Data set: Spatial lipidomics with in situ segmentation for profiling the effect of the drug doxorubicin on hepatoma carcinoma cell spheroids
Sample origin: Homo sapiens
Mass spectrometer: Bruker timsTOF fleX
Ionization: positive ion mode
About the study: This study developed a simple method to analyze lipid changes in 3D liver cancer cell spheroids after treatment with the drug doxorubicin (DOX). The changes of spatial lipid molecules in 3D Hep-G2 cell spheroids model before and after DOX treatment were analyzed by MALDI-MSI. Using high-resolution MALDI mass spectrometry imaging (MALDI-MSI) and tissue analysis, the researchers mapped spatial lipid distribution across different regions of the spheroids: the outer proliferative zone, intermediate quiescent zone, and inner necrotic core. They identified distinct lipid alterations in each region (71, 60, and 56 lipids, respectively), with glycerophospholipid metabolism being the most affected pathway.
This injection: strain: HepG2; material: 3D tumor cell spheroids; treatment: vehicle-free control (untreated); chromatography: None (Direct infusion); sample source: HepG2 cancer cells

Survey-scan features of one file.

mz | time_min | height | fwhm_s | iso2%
333.014 | 0.77 | 4.6e3 | 1 | -
344.965 | 0.77 | 1.6e4 | 1 | -
433.233 | 0.77 | 5.9e3 | 1 | -
382.820 | 0.78 | 2.1e4 | 0 | -
381.813 | 0.78 | 1.3e4 | 0 | -
365.013 | 0.78 | 4.6e3 | 1 | -
357.973 | 0.78 | 5.9e3 | 1 | -
362.973 | 0.79 | 1.8e4 | 1 | -
344.965 | 0.79 | 1.7e4 | 1 | -
433.233 | 0.79 | 7.5e3 | 0 | -
273.035 | 0.79 | 2.1e4 | 1 | 3
250.916 | 0.79 | 4.8e3 | 0 | -
365.013 | 0.80 | 4.9e3 | 0 | 5
570.918 | 0.81 | 8.0e3 | 0 | -
587.921 | 0.81 | 5.4e3 | 0 | -
357.973 | 0.81 | 8.9e3 | 1 | -
375.983 | 0.81 | 5.2e3 | 1 | -
570.918 | 0.82 | 8.8e3 | 0 | 10
587.921 | 0.82 | 5.8e3 | 0 | 9
570.918 | 0.83 | 5.6e3 | 0 | -
433.233 | 0.84 | 5.2e3 | 1 | -
381.813 | 0.84 | 2.5e4 | 0 | -
495.708 | 0.84 | 1.7e4 | 0 | -
360.701 | 0.84 | 1.3e4 | 0 | -
246.806 | 0.84 | 1.1e4 | 0 | -
364.810 | 0.84 | 9.3e3 | 0 | -
250.916 | 0.84 | 5.9e3 | 0 | -
610.610 | 0.84 | 5.7e3 | 0 | -
494.715 | 0.84 | 5.4e3 | 0 | -
344.965 | 0.86 | 2.0e4 | 1 | -
365.013 | 0.86 | 6.8e3 | 1 | -
381.813 | 0.87 | 2.7e4 | 0 | -
495.707 | 0.87 | 1.9e4 | 0 | -
360.701 | 0.87 | 1.4e4 | 0 | -
246.806 | 0.87 | 9.5e3 | 0 | -
610.609 | 0.87 | 7.1e3 | 0 | -
494.715 | 0.87 | 6.7e3 | 0 | -
250.915 | 0.87 | 5.1e3 | 1 | -
245.798 | 0.87 | 4.8e3 | 0 | -
357.973 | 0.87 | 7.8e3 | 1 | 65
570.918 | 0.87 | 6.8e3 | 1 | -
375.983 | 0.87 | 4.8e3 | 1 | 10
273.035 | 0.88 | 1.8e4 | 1 | -
433.233 | 0.88 | 6.3e3 | 0 | -
344.964 | 0.89 | 2.4e4 | 1 | -
362.973 | 0.89 | 2.1e4 | 1 | -
570.918 | 0.89 | 8.6e3 | 1 | 11
365.013 | 0.89 | 6.4e3 | 0 | -
347.003 | 0.89 | 4.8e3 | 0 | -
250.916 | 0.90 | 7.9e3 | 0 | -
497.981 | 0.90 | 4.9e3 | 1 | -
570.918 | 0.90 | 1.0e4 | 1 | 9
359.972 | 0.90 | 6.9e3 | 1 | -
587.921 | 0.90 | 6.2e3 | 1 | -
365.013 | 0.90 | 2.0e4 | 0 | -
357.973 | 0.90 | 1.3e4 | 1 | -
347.003 | 0.90 | 1.2e4 | 0 | -
375.983 | 0.90 | 7.8e3 | 1 | -
345.995 | 0.90 | 7.4e3 | 1 | -
192.977 | 0.90 | 5.9e3 | 1 | -
210.988 | 0.90 | 5.5e3 | 1 | -
501.028 | 0.90 | 5.2e3 | 1 | -
433.233 | 0.90 | 4.9e3 | 1 | -
247.084 | 0.90 | 4.6e3 | 1 | -
357.973 | 0.91 | 9.9e3 | 1 | 54
375.983 | 0.91 | 5.5e3 | 1 | -
570.918 | 0.91 | 8.5e3 | 1 | -
247.085 | 0.91 | 5.8e3 | 1 | -
587.920 | 0.91 | 5.4e3 | 1 | -
433.233 | 0.92 | 1.1e4 | 1 | -
344.964 | 0.93 | 2.4e4 | 1 | -
433.233 | 0.93 | 1.0e4 | 0 | -
344.965 | 0.94 | 2.5e4 | 1 | -
357.973 | 0.94 | 9.1e3 | 1 | 46
570.918 | 0.94 | 6.4e3 | 0 | -
375.983 | 0.94 | 5.2e3 | 1 | -
365.013 | 0.95 | 5.3e3 | 0 | -
344.965 | 0.96 | 2.6e4 | 1 | -
362.973 | 0.96 | 2.4e4 | 1 | -
357.973 | 0.96 | 8.0e3 | 1 | -
433.233 | 0.96 | 5.2e3 | 1 | -
273.035 | 0.97 | 2.2e4 | 0 | -
250.916 | 0.97 | 4.6e3 | 1 | -
365.013 | 0.97 | 4.7e3 | 0 | -
570.918 | 0.99 | 9.0e3 | 1 | -
587.921 | 0.99 | 5.7e3 | 1 | -
433.233 | 0.99 | 7.5e3 | 0 | -
365.013 | 0.99 | 5.1e3 | 0 | -
359.972 | 1.00 | 6.7e3 | 2 | -
587.920 | 1.00 | 5.8e3 | 1 | -
433.233 | 1.00 | 1.1e4 | 0 | -
383.949 | 1.00 | 4.9e3 | 0 | -
365.013 | 1.00 | 5.9e3 | 0 | -
512.498 | 1.01 | 5.9e3 | 0 | -
433.233 | 1.01 | 1.7e4 | 0 | -
274.270 | 1.01 | 6.2e3 | 0 | -
357.973 | 1.02 | 9.0e3 | 2 | -
247.085 | 1.02 | 5.3e3 | 0 | -
375.983 | 1.02 | 4.9e3 | 2 | -
570.918 | 1.03 | 1.3e4 | 1 | 10
